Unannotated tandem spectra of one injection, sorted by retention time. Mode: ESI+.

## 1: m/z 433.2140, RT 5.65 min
big peaks [>20%] at m/z 415.294	361.220	378.321	259.144	113.118	149.097	295.130	390.209	136.041	193.093	374.218	352.178	319.191	185.134	113.104	147.121	292.133	376.001	287.142	397.220	223.104	357.232	87.043	136.050	254.125	86.038	194.132	305.166	195.121	372.180	137.135	181.089	183.117	168.146	199.154	235.057.

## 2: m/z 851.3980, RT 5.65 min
big peaks [>20%] at m/z 851.407.
mid-size peaks [5-20%] at m/z 676.391.
small peaks [<5%] at m/z 291.072	594.726	240.079	463.923	596.800	449.182	846.056	819.367	833.207	369.156	675.320	324.093	385.215	833.333	552.258	664.155	773.295	834.256	512.183	663.662	834.394	771.151.

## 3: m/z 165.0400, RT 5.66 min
big peaks [>20%] at m/z 163.059	115.056	139.048	139.061	139.054	138.050	123.043	115.064	162.144	140.049	108.082	140.036	82.933	119.046	124.005	118.072	83.930	91.053	121.026	129.068	138.055	163.049.

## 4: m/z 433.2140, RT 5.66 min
big peaks [>20%] at m/z 213.115	351.199	145.056	139.087	250.164	259.145	402.289	373.228	149.094	242.835	253.081	189.160	393.162	133.086	149.141	195.033	301.182	354.083	127.042	393.221	372.333	227.145	112.113	149.104	162.074	181.096	368.183	416.172	147.127	157.109	314.094	157.084	99.041	194.149	205.105	229.116.

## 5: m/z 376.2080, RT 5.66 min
big peaks [>20%] at m/z 335.217	100.118	194.092	359.216	276.180	318.144	359.184	159.005	295.054	81.071	89.061	114.099	294.220	64.007	145.134	265.116	154.041	276.737	192.168	277.200	112.052	123.082	123.115	143.058	192.122	213.190	317.135	151.064	153.093	174.070	178.054	196.120	336.101	105.054	107.087	125.059.

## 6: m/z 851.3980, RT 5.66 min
big peaks [>20%] at m/z 601.406	210.087	295.035	812.262	712.800	60.060	249.045	808.221	410.236	674.355	834.451	777.337	411.286	502.276	792.123	482.228	634.245	775.225	358.214	714.205	835.396	842.330	220.142	457.188	511.276	552.076	720.202	263.057.

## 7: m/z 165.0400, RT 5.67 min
big peaks [>20%] at m/z 139.058	115.054	163.055	84.963	116.058	139.048	125.046.
mid-size peaks [5-20%] at m/z 80.040	148.047	140.049	121.072	67.935	137.055.

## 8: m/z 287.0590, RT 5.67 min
big peaks [>20%] at m/z 147.044	147.051.
mid-size peaks [5-20%] at m/z 270.226	148.050	120.027	129.072	234.103.
small peaks [<5%] at m/z 119.048	91.060	199.095	119.057	171.077	107.085	135.085	149.066	269.207	186.134	241.183	173.065.

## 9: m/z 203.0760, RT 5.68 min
big peaks [>20%] at m/z 160.093	160.083	159.082	145.068	161.093	146.071	188.093	129.070	128.062.
mid-size peaks [5-20%] at m/z 177.073	188.077	163.048	127.058	155.086	176.062	105.074	128.070	132.089	145.075	143.096	131.086	173.098	203.078	151.181	147.117	133.078	140.998	175.114	89.040	124.901	177.057.
small peaks [<5%] at m/z 186.137	84.075	141.070	162.044	164.061.

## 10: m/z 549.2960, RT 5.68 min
big peaks [>20%] at m/z 249.136	379.292	166.090	469.096	266.120	419.183	444.730	474.203	209.121	144.074	435.214	509.891	511.252	351.261	367.195	135.119	333.141	383.082	451.215	513.391	147.116	269.171	288.004	306.131	528.243	526.737	532.317.

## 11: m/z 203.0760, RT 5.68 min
big peaks [>20%] at m/z 160.088	159.079	141.069	188.093	145.069	156.087	145.061	143.093	146.076	189.075	155.087	188.081	105.066	162.040.
mid-size peaks [5-20%] at m/z 161.085	176.058	117.073	123.079	143.081	187.123	185.054	107.101	124.087	89.014	162.050	130.081	163.069	174.057	94.042	120.984	123.002	158.074	99.005	104.050	163.057	170.121.

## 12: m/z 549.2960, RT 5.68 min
big peaks [>20%] at m/z 549.288	457.225	531.117	144.075	397.203.
mid-size peaks [5-20%] at m/z 382.226	287.100	509.294	264.112	508.174	89.063	531.261	519.370	532.178	460.164	133.082	405.227	292.167	133.092	122.067	244.072	348.195	353.130	93.074	149.023	427.090	431.235	324.157	385.186	477.237	513.277	83.084	294.063	177.116	272.079	287.039.

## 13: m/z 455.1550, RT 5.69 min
big peaks [>20%] at m/z 173.044	291.123	425.183	173.055	410.168	438.259.
mid-size peaks [5-20%] at m/z 275.125	423.196	436.140	245.121	437.310	438.235	415.194	394.218	345.218	245.111	394.163	395.164	261.117	360.946	174.046	225.109	443.314	286.188	255.127	333.208	398.000	437.245	344.197	332.139	117.059	252.198	296.126	426.185	180.099	244.205.

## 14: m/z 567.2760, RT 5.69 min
big peaks [>20%] at m/z 527.331.
mid-size peaks [5-20%] at m/z 111.048	486.327	253.195.
small peaks [<5%] at m/z 243.092	460.148	528.329	411.120	347.164	468.143	550.378	389.139	297.278	289.237	387.091	290.000	455.318	514.233	524.251.

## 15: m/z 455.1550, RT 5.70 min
big peaks [>20%] at m/z 173.042	173.051	245.120	425.181	245.106.
mid-size peaks [5-20%] at m/z 291.116	426.208	303.093	99.048	174.053	291.136	394.153	246.123	415.168	419.142	259.137	438.229	97.068	261.110	438.249	419.296	244.107	437.258	161.129	163.106	205.056	207.064	275.199	437.279	394.165	129.034	425.321	123.050	355.231	133.074	355.950.

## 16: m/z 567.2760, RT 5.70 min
big peaks [>20%] at m/z 527.336.
mid-size peaks [5-20%] at m/z 567.273.
small peaks [<5%] at m/z 335.210	129.104	215.140	387.725	390.073	474.277	389.145	428.242	527.263.

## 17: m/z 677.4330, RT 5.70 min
big peaks [>20%] at m/z 153.061	660.190	497.343	381.151	437.157	85.033	290.962	589.283	578.437	649.361	132.121	195.065	384.119	262.148	307.189	605.940	660.244	668.497	515.147	531.303	260.153	254.199	383.043	606.778	308.114	378.178	378.192	659.271	668.983	281.003	631.201	439.071	520.106	549.396	669.493	561.255.

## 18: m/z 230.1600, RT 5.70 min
big peaks [>20%] at m/z 186.132	157.067	128.070	158.097	201.153	173.126	160.112	131.069	148.095	200.059	144.083	172.105	172.119	115.054	142.076	230.159	160.105	203.093	159.123	150.063	172.083	209.056	215.077	122.942	143.089	96.042	179.044	91.057	109.071	132.048	214.150	217.095	94.066	117.060	174.116	165.078.

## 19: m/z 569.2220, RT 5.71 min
big peaks [>20%] at m/z 528.341	389.146	257.061	389.661	112.114	372.242	490.355	528.245	280.117	249.202	319.243	105.066	367.655	284.229	490.328	258.060	361.260	477.719	149.128	383.059	549.750.
mid-size peaks [5-20%] at m/z 321.231	331.132	529.324	538.302	291.148	348.273	115.047	167.102	355.159	176.033	409.124	452.314	484.118	488.162	528.274.

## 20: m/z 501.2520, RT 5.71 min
big peaks [>20%] at m/z 413.306	456.200	329.114	141.067	484.261	466.302	298.128	178.100	440.270	377.237	471.397	385.197	439.320	439.997	187.112	368.226	182.114	385.182	451.313	466.319	313.149	313.184	285.078	423.207	165.142	271.202	70.065	332.174	403.237	461.144	157.110	312.144	326.181	447.306	466.287	331.193.

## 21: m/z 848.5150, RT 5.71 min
big peaks [>20%] at m/z 848.517.
mid-size peaks [5-20%] at m/z 834.163.
small peaks [<5%] at m/z 624.911	788.656	465.302	769.398	750.273	560.185	792.369	687.310	513.070	796.323	373.158	678.189	686.301	839.486	190.118	190.132	545.241	442.158	816.223	174.106	445.282	466.141	693.814	702.196	754.834	97.027	469.357	583.203	611.304	641.352	718.304	760.148.

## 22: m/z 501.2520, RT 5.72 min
big peaks [>20%] at m/z 501.246	457.263	369.237	72.086	483.313	483.255	483.276	215.101	115.081	245.067	414.186	466.254	269.215	466.303	133.095	460.162	114.095	189.094	387.211	284.179	455.264.
mid-size peaks [5-20%] at m/z 111.076	205.123	461.181	189.177	393.176	311.168	228.169	353.213	266.150	322.254	456.173	326.281	347.084	456.214	276.204.

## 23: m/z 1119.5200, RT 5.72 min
big peaks [>20%] at m/z 403.211	1085.761	1071.419	745.334	598.279	265.184	715.355	580.176	618.154	309.179	548.703	1070.824	1089.906	688.340	743.829	819.497	972.826	834.634	922.847	673.342	840.727	868.530	892.350	1032.999	1061.776	620.250	997.455	563.619	673.276	748.366	988.464	1052.779	1057.401	501.332	1098.268	753.250.

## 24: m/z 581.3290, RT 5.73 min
big peaks [>20%] at m/z 338.208	411.335	562.244	112.119	560.734	176.032	257.059	190.018	385.164	541.188	193.126	204.198	481.888	494.333	563.247	561.264	544.180	253.121	418.145	345.227	495.901	541.267	513.222	500.813	191.112	520.235	534.181	539.123	560.231	563.326	133.065	259.047	313.005	560.868.

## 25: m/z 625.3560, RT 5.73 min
big peaks [>20%] at m/z 469.330	487.340	625.356	223.169	451.316	439.322.
mid-size peaks [5-20%] at m/z 205.153	469.352	433.310	441.335	470.333	487.370	470.351	488.354	175.151	231.142	213.128	249.179	297.199	457.333	272.091	187.148	145.095	163.154	485.335	430.301	440.323	618.284	565.705	590.380	423.262	589.365	105.033	434.325	488.334	293.191.

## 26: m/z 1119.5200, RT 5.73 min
big peaks [>20%] at m/z 749.068	870.783	1071.288	791.476	595.918	1032.327	525.326	1034.271	552.286	850.132	1039.456	655.180	783.293	1010.185	344.267	678.559	796.872	813.185	1099.761	681.299	1014.477	753.125	857.155	891.445	1099.294	1101.536	441.170	616.172	890.806	913.119	615.352	745.315	770.668	935.296	712.332	932.884.

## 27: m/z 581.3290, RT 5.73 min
big peaks [>20%] at m/z 561.237	433.157	536.140	381.190	168.152	329.148	423.078	145.072	133.089	546.365	560.728	124.006	467.255	564.271	568.327	387.703	370.145	458.922	492.231	546.315	476.245	167.099	105.040	375.288	389.098	455.259	515.144	323.098	343.671	422.244	561.757	153.053	209.103	543.729.

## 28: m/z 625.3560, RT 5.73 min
big peaks [>20%] at m/z 469.333	487.348	470.334	625.365	439.321	223.171	457.330.
mid-size peaks [5-20%] at m/z 205.157	451.319	488.346	469.362	457.349	486.323	427.326	219.172	441.343	442.345	187.153	173.141	105.035	434.322	132.111	231.136	409.309	391.304	203.150	213.124	608.318	429.294	620.943	139.040	421.312	291.166	471.356	434.303	147.118.

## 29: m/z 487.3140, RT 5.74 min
big peaks [>20%] at m/z 469.282	409.312	231.139	470.291	205.163.
mid-size peaks [5-20%] at m/z 407.260	469.328	311.211	401.219	393.283	425.299	161.107	470.271	238.196	147.118	159.114	217.131	175.150	223.171	121.099	470.328	452.291	389.252	397.086	145.101	373.234	428.181	399.107	451.258	369.119	371.095	161.136	451.327	416.306	95.085	179.152.

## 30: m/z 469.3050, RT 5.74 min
big peaks [>20%] at m/z 451.321	223.170	213.129	205.164	245.114	433.317	231.137	303.188	229.173	452.307	133.084	394.170	97.071	191.145	173.047	187.143	201.164	96.100	119.082	213.141	333.230	441.345	203.138	192.082	205.150	351.113	245.121	145.106	135.121	199.030	228.166	232.155	215.146	241.174	411.126	275.777.

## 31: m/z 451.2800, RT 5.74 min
big peaks [>20%] at m/z 451.286	265.154	151.066	147.120	341.248	195.125	320.185	152.066	285.065	233.156	433.263	135.119	338.188	198.108	133.102	141.097	223.107	249.120	236.126	399.276	420.184.
mid-size peaks [5-20%] at m/z 320.197	411.173	109.030	112.110	423.341	119.091	147.068	350.197	433.074	433.283	255.108	378.204	179.109	305.191	420.166.

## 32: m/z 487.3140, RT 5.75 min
big peaks [>20%] at m/z 469.280	470.276.
mid-size peaks [5-20%] at m/z 469.330	397.095	205.157	469.310	223.173	469.354	407.247	452.326	231.151	275.183	427.323	187.151	199.153	331.761	223.145	470.329	451.316	263.169	237.172	261.182	390.247	203.188	175.155	452.057	398.098	401.210	173.079	191.153	300.214	215.134	249.152	408.270	389.261	470.309.

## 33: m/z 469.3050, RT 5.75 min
big peaks [>20%] at m/z 173.047	451.324	245.116	246.118	133.103	223.167	155.095	187.145	451.247	433.219	353.172	452.201	221.137	284.187	452.333	312.202	111.082	231.139	89.059	451.298	227.145	229.158	265.225	389.243	407.272	174.047	219.117	175.150	433.308	91.060	159.074	163.113	241.167	81.068	105.066	136.123.

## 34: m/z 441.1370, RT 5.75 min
big peaks [>20%] at m/z 177.053	277.104	411.163	173.042	298.138	348.793	411.187	173.052	133.076	119.091	103.073	393.253	184.040.
mid-size peaks [5-20%] at m/z 369.154	289.092	133.068	177.065	263.137	288.077	410.155	257.157	285.180	129.069	229.086	331.176	297.143	110.060	399.307	159.083	296.204	379.224	173.036	137.103	368.128	197.128	230.129.

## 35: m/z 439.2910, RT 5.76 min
big peaks [>20%] at m/z 205.158	201.125	130.070	379.192	277.104	422.313	205.123	394.232	421.314	173.128	421.298	195.071	277.156	215.144	257.067	391.310	124.096	251.135	201.134	323.237	133.067	391.221	277.112	417.729	267.126	307.226	404.185	220.164	149.139	147.118	112.109	269.185	340.365	89.062	148.091	195.057.

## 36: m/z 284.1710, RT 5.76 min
big peaks [>20%] at m/z 187.099	202.128	202.118	161.101.
mid-size peaks [5-20%] at m/z 266.184	182.159	169.111	266.198	185.100	203.122	186.092	128.022	91.059	156.095	141.072	214.130	182.103	131.084	170.081	226.126	188.100	186.143	242.109	162.081	223.140	160.053	223.100	255.134.
small peaks [<5%] at m/z 144.185	206.248	213.097	224.144	266.112	93.069	256.070	82.012.

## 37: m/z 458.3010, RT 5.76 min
big peaks [>20%] at m/z 423.257	343.210	348.910	440.319	405.252	441.205.
mid-size peaks [5-20%] at m/z 204.070	283.175	441.350	225.114	328.224	114.097	251.152	191.131	405.221	206.168	336.771	199.060	278.221	272.141	319.169	324.170	417.025	441.257	214.055	247.133	453.367	187.141	325.193	262.081	425.805	131.097	261.301	411.261	331.123	173.099.

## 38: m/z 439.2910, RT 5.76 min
big peaks [>20%] at m/z 89.060	437.238	333.314	205.169	173.052	417.222	195.066	177.117	119.084	380.230	263.132	137.062	227.179	149.142	252.186	349.188	215.144	201.139	421.252	227.102	350.692	411.175	113.109	347.148	265.201	133.113	249.168	224.129	393.217	107.086	209.135	422.307	279.130	177.050	149.021.

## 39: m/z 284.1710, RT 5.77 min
big peaks [>20%] at m/z 202.121	187.104.
mid-size peaks [5-20%] at m/z 270.200	91.062	200.101	167.060	266.191	124.996	123.078	256.197	185.117	231.128	187.155	202.098	55.058	174.087	188.126	257.189	97.077	184.110	169.018	95.048	116.906	149.025	178.158	223.216	105.074	179.092	195.208	267.250	213.132	239.137	100.073	224.147	267.146	107.092.

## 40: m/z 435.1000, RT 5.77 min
big peaks [>20%] at m/z 229.049	207.066.
mid-size peaks [5-20%] at m/z 171.004	149.029	149.022	230.049.
small peaks [<5%] at m/z 314.906	229.075	149.012	267.183	296.214	417.252.

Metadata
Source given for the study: cover crops
Preparation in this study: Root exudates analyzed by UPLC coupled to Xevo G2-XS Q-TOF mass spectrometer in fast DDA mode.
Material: root exudate
Data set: CoverCrop RootExudates LCMS/MS DDA
Tags: cover crops
Accession: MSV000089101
